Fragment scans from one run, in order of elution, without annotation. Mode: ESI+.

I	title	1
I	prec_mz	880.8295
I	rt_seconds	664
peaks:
#1 551.5015 | 22
#2 579.5305 | 100
#3 607.5615 | 85
#4 635.5946 | 4
#5 877.9979 | 4
#6 880.8242 | 64
$$$$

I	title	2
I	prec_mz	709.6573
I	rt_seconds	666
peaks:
#1 59.0625 | 32
#2 133.0859 | 8
#3 177.1143 | 2
#4 195.0388 | 6
#5 369.3559 | 4
#6 409.3857 | 4
#7 445.3606 | 3
#8 594.5300 | 4
#9 594.5462 | 3
#10 649.2437 | 4
#11 650.1439 | 16
#12 650.1783 | 3
#13 700.9336 | 15
#14 709.6561 | 100
$$$$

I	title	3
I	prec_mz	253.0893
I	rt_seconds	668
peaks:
#1 59.0638 | 44
#2 116.9692 | 80
#3 134.9790 | 7
#4 195.0372 | 100
#5 253.0895 | 12
$$$$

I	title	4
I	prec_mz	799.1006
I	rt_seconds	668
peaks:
#1 217.0183 | 59
#2 411.0462 | 100
#3 587.0582 | 4
#4 605.0687 | 36
#5 799.0985 | 18
$$$$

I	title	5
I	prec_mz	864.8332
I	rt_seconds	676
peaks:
#1 563.5385 | 19
#2 565.5526 | 83
#3 577.5192 | 23
#4 579.5308 | 5
#5 591.5693 | 100
#6 605.5437 | 4
#7 847.8114 | 17
#8 864.8232 | 90
$$$$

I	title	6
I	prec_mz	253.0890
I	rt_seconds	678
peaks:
#1 59.0631 | 46
#2 116.9685 | 79
#3 134.9777 | 7
#4 195.0364 | 100
#5 253.0881 | 14
$$$$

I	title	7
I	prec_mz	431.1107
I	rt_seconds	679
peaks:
#1 116.9690 | 17
#2 195.0361 | 72
#3 237.0835 | 100
#4 431.1089 | 8
$$$$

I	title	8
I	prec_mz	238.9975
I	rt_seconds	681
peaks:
#1 77.0425 | 17
#2 88.9373 | 14
#3 105.0355 | 21
#4 116.9678 | 95
#5 117.9726 | 46
#6 118.9773 | 16
#7 123.0478 | 9
#8 163.0754 | 67
#9 179.0840 | 14
#10 195.0332 | 19
#11 196.0403 | 28
#12 197.0401 | 81
#13 221.1568 | 14
#14 239.0003 | 100
$$$$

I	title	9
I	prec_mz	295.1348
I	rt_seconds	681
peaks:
#1 116.9687 | 56
#2 134.9796 | 8
#3 195.0366 | 98
#4 237.0839 | 100
#5 295.1386 | 4
$$$$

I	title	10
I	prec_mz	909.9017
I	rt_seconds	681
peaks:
#1 523.4671 | 6
#2 524.4742 | 10
#3 551.5016 | 15
#4 552.5037 | 21
#5 579.5303 | 10
#6 580.5333 | 18
#7 607.5638 | 50
#8 608.5691 | 100
#9 635.5953 | 29
#10 636.5984 | 69
#11 664.6328 | 14
$$$$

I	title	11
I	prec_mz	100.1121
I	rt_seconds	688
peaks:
#1 55.0578 | 100
#2 83.0879 | 72
#3 100.1149 | 51
$$$$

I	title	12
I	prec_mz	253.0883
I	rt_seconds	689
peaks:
#1 59.0633 | 45
#2 116.9688 | 79
#3 134.9789 | 7
#4 195.0364 | 100
#5 253.0896 | 12
$$$$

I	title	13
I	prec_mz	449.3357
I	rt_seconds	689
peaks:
#1 59.0632 | 100
#2 116.9711 | 21
#3 195.0341 | 52
#4 196.0365 | 23
#5 197.0389 | 11
#6 254.9875 | 8
#7 255.0957 | 46
#8 255.2850 | 8
#9 293.0158 | 8
#10 328.8840 | 12
#11 360.9616 | 9
#12 361.0394 | 18
#13 387.0963 | 16
#14 438.2772 | 14
$$$$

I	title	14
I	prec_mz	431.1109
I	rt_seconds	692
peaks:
#1 116.9680 | 17
#2 195.0360 | 71
#3 237.0834 | 100
#4 431.1105 | 9
$$$$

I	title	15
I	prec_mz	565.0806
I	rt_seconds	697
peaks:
#1 195.0358 | 24
#2 310.9973 | 5
#3 329.0071 | 12
#4 371.0534 | 100
#5 565.0817 | 10
$$$$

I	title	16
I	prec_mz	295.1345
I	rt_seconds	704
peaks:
#1 116.9685 | 57
#2 134.9787 | 7
#3 195.0365 | 100
#4 196.0404 | 4
#5 237.0835 | 100
#6 295.1374 | 4
$$$$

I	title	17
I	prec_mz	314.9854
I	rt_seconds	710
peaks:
#1 59.0642 | 10
#2 149.0629 | 18
#3 212.9022 | 12
#4 232.9303 | 11
#5 232.9916 | 42
#6 254.9749 | 54
#7 256.2632 | 10
#8 256.9582 | 10
#9 256.9759 | 9
#10 259.1540 | 12
#11 280.2321 | 17
#12 298.2424 | 17
#13 298.2763 | 17
#14 314.9898 | 100
$$$$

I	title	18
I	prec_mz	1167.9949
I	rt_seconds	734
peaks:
#1 429.3708 | 100
#2 445.3664 | 34
#3 503.4180 | 5
#4 1167.9906 | 85
$$$$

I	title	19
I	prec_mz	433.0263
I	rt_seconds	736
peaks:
#1 116.9683 | 6
#2 195.0353 | 25
#3 196.0381 | 8
#4 197.0414 | 8
#5 217.0172 | 11
#6 237.0831 | 11
#7 238.0871 | 12
#8 238.9997 | 100
#9 239.0909 | 25
#10 269.0000 | 6
#11 314.9870 | 10
#12 345.0576 | 8
#13 372.9442 | 7
#14 433.0272 | 36
$$$$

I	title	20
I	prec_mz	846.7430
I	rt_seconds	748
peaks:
#1 547.4708 | 13
#2 549.4847 | 18
#3 551.4951 | 1
#4 573.4850 | 16
#5 575.4990 | 19
#6 601.5161 | 9
#7 722.4664 | 1
#8 786.9681 | 1
#9 788.6172 | 6
#10 829.7233 | 3
#11 846.7489 | 100
$$$$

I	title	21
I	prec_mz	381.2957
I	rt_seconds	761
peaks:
#1 195.0376 | 5
#2 217.0183 | 7
#3 239.0001 | 100
#4 260.9586 | 12
#5 303.9736 | 11
#6 321.0029 | 78
#7 381.2993 | 45
$$$$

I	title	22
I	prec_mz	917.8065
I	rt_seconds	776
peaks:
#1 59.0626 | 100
#2 613.8905 | 35
#3 723.6172 | 17
#4 813.9484 | 15
#5 822.4433 | 15
#6 832.5714 | 37
#7 857.5500 | 11
$$$$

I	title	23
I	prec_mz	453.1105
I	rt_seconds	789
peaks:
#1 217.0186 | 29
#2 259.0643 | 100
$$$$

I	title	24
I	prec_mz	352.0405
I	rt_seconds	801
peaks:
#1 59.0632 | 4
#2 146.8732 | 22
#3 148.8893 | 23
#4 195.0352 | 6
#5 232.9828 | 100
#6 250.9922 | 19
#7 292.0209 | 6
#8 293.0045 | 70
#9 311.0151 | 12
#10 335.2806 | 6
#11 352.0420 | 15
$$$$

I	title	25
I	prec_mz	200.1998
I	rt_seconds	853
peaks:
#1 54.9883 | 6
#2 71.9530 | 4
#3 98.9760 | 100
#4 114.0922 | 5
#5 140.0023 | 13
#6 158.9966 | 8
#7 159.0334 | 8
#8 200.2014 | 54
$$$$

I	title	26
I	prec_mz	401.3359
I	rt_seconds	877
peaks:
#1 59.0627 | 7
#2 217.0170 | 4
#3 238.9988 | 9
#4 240.2356 | 3
#5 259.0652 | 15
#6 280.9339 | 8
#7 289.0688 | 5
#8 296.9557 | 11
#9 340.9698 | 15
#10 341.0885 | 13
#11 343.0756 | 6
#12 365.3149 | 3
#13 383.3304 | 8
#14 401.3412 | 100
$$$$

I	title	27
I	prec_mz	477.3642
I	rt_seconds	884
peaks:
#1 59.0632 | 34
#2 195.0351 | 22
#3 217.0172 | 15
#4 223.0247 | 14
#5 259.0660 | 8
#6 283.2220 | 15
#7 357.0052 | 14
#8 372.9405 | 17
#9 372.9958 | 7
#10 416.9547 | 8
#11 416.9754 | 13
#12 417.0534 | 52
#13 460.2838 | 11
#14 477.3686 | 100
$$$$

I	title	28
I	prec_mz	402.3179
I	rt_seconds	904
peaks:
#1 59.0628 | 16
#2 214.9570 | 24
#3 237.9676 | 36
#4 256.9657 | 100
#5 256.9945 | 21
#6 281.9610 | 66
#7 283.2628 | 20
#8 307.1714 | 25
#9 341.9454 | 75
#10 341.9972 | 19
#11 342.0930 | 16
#12 367.9462 | 18
#13 385.2988 | 68
#14 385.3327 | 35
$$$$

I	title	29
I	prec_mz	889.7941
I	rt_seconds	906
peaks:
#1 59.0634 | 5
#2 589.5285 | 3
#3 621.4818 | 2
#4 671.5783 | 2
#5 695.5980 | 5
#6 743.4341 | 2
#7 804.5544 | 5
#8 827.8965 | 3
#9 829.8213 | 2
#10 829.8962 | 3
#11 829.9427 | 3
#12 830.2279 | 3
#13 843.6712 | 2
#14 889.7938 | 100
$$$$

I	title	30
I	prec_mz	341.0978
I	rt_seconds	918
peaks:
#1 171.0570 | 3
#2 217.0186 | 2
#3 229.0433 | 2
#4 259.0658 | 39
#5 265.0679 | 2
#6 280.9373 | 3
#7 280.9680 | 2
#8 341.0999 | 100
$$$$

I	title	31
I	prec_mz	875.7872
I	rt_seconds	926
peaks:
#1 575.5009 | 7
#2 576.5070 | 15
#3 577.5167 | 7
#4 578.5194 | 11
#5 601.5179 | 6
#6 602.5203 | 15
#7 603.5294 | 1
#8 604.5343 | 3
#9 858.7672 | 3
#10 875.7823 | 100
$$$$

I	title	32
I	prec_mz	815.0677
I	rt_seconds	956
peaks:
#1 232.9903 | 6
#2 324.9072 | 5
#3 427.0097 | 53
#4 445.0231 | 5
#5 603.0280 | 100
#6 621.0394 | 84
#7 797.0560 | 59
#8 815.0670 | 48
$$$$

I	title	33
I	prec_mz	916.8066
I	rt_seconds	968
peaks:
#1 59.0630 | 5
#2 722.4688 | 4
#3 722.5063 | 2
#4 722.5522 | 3
#5 821.4427 | 4
#6 821.4788 | 1
#7 839.4849 | 1
#8 851.5212 | 1
#9 856.4823 | 2
#10 881.5644 | 1
#11 899.5532 | 4
#12 916.8085 | 100
$$$$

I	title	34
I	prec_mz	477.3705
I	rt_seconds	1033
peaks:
#1 59.0628 | 38
#2 195.0365 | 28
#3 217.0175 | 18
#4 223.0260 | 30
#5 314.8982 | 16
#6 314.9875 | 20
#7 356.9389 | 29
#8 372.9384 | 18
#9 416.9767 | 33
#10 417.0460 | 56
#11 417.1388 | 18
#12 442.3265 | 23
#13 460.2686 | 14
#14 477.3730 | 100
$$$$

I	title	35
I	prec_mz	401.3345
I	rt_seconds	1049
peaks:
#1 59.0634 | 36
#2 214.9537 | 24
#3 217.0180 | 20
#4 238.9992 | 40
#5 256.9669 | 27
#6 259.0648 | 70
#7 280.9364 | 42
#8 281.0534 | 28
#9 289.0704 | 24
#10 296.9577 | 100
#11 340.9692 | 88
#12 341.0924 | 44
#13 343.0793 | 32
#14 383.3276 | 36
$$$$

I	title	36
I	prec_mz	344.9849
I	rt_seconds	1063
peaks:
#1 104.9928 | 25
#2 180.9794 | 7
#3 181.0155 | 28
#4 199.0244 | 9
#5 225.0075 | 8
#6 241.0701 | 6
#7 262.9812 | 100
#8 328.0832 | 13
#9 344.9832 | 86
$$$$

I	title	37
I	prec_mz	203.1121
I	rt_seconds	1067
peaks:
#1 82.9989 | 100
#2 101.0089 | 97
#3 101.9494 | 13
#4 111.0046 | 11
#5 119.0197 | 8
#6 142.9775 | 4
#7 143.0197 | 22
#8 143.0348 | 11
#9 143.0548 | 77
#10 161.0296 | 4
#11 161.0658 | 16
#12 162.0045 | 4
#13 185.0924 | 5
#14 203.1104 | 21
$$$$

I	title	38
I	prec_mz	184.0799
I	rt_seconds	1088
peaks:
#1 82.9992 | 100
#2 101.0086 | 90
#3 101.9553 | 7
#4 111.0032 | 17
#5 124.0236 | 71
#6 124.0392 | 11
#7 125.1093 | 8
#8 143.0216 | 15
#9 143.0541 | 39
#10 161.0652 | 9
#11 166.1349 | 5
#12 184.0809 | 7
$$$$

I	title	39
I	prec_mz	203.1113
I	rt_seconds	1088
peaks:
#1 82.9988 | 92
#2 101.0093 | 100
#3 111.0052 | 14
#4 119.0242 | 9
#5 125.0291 | 5
#6 125.0723 | 9
#7 143.0204 | 30
#8 143.0563 | 61
#9 161.0329 | 7
#10 161.0670 | 14
#11 167.0810 | 14
#12 185.0884 | 11
#13 186.1129 | 6
#14 203.1150 | 22
$$$$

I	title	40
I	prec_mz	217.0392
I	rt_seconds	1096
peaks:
#1 54.9878 | 7
#2 98.9752 | 100
#3 114.9167 | 8
#4 157.0169 | 29
#5 158.0110 | 48
#6 182.1267 | 4
$$$$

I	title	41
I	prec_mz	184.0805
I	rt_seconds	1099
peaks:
#1 82.9990 | 100
#2 101.0093 | 69
#3 101.9516 | 7
#4 111.0051 | 15
#5 119.0173 | 5
#6 124.0240 | 61
#7 142.0359 | 8
#8 143.0167 | 12
#9 143.0553 | 37
#10 161.0646 | 8
$$$$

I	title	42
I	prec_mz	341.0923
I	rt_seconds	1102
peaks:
#1 59.0627 | 20
#2 98.9744 | 36
#3 152.0663 | 18
#4 154.9324 | 36
#5 158.9066 | 15
#6 158.9995 | 33
#7 167.0863 | 16
#8 214.9519 | 50
#9 220.9384 | 78
#10 236.9344 | 20
#11 258.9718 | 45
#12 296.9550 | 100
#13 314.9648 | 17
#14 322.9878 | 17
$$$$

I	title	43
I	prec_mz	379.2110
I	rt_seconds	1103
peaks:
#1 154.9330 | 10
#2 172.9440 | 8
#3 196.9422 | 12
#4 214.9537 | 100
#5 232.9677 | 6
#6 256.9647 | 26
#7 256.9984 | 14
#8 258.9628 | 46
#9 275.0093 | 7
#10 276.9771 | 5
#11 319.0057 | 8
$$$$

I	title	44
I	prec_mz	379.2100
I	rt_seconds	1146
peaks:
#1 149.0243 | 5
#2 154.9326 | 9
#3 172.9431 | 8
#4 196.9432 | 12
#5 214.9537 | 100
#6 232.9659 | 6
#7 256.9638 | 26
#8 257.0021 | 11
#9 257.9669 | 5
#10 258.9618 | 32
#11 275.0117 | 6
#12 319.0062 | 4
$$$$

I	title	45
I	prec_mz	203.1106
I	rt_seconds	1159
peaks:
#1 82.9988 | 100
#2 101.0090 | 93
#3 101.9501 | 9
#4 101.9753 | 9
#5 111.0064 | 7
#6 119.0191 | 13
#7 125.0717 | 16
#8 143.0192 | 40
#9 143.0554 | 77
#10 155.0843 | 12
#11 161.0674 | 15
#12 167.0794 | 18
#13 185.0948 | 15
#14 203.1083 | 42
$$$$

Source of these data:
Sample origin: Homo sapiens
Sample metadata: clinical group: treatment-resistant depression; material: blood plasma; method: QTOF positive mode; time: baseline before first ECT; treatment: electroconvulsive therapy
Data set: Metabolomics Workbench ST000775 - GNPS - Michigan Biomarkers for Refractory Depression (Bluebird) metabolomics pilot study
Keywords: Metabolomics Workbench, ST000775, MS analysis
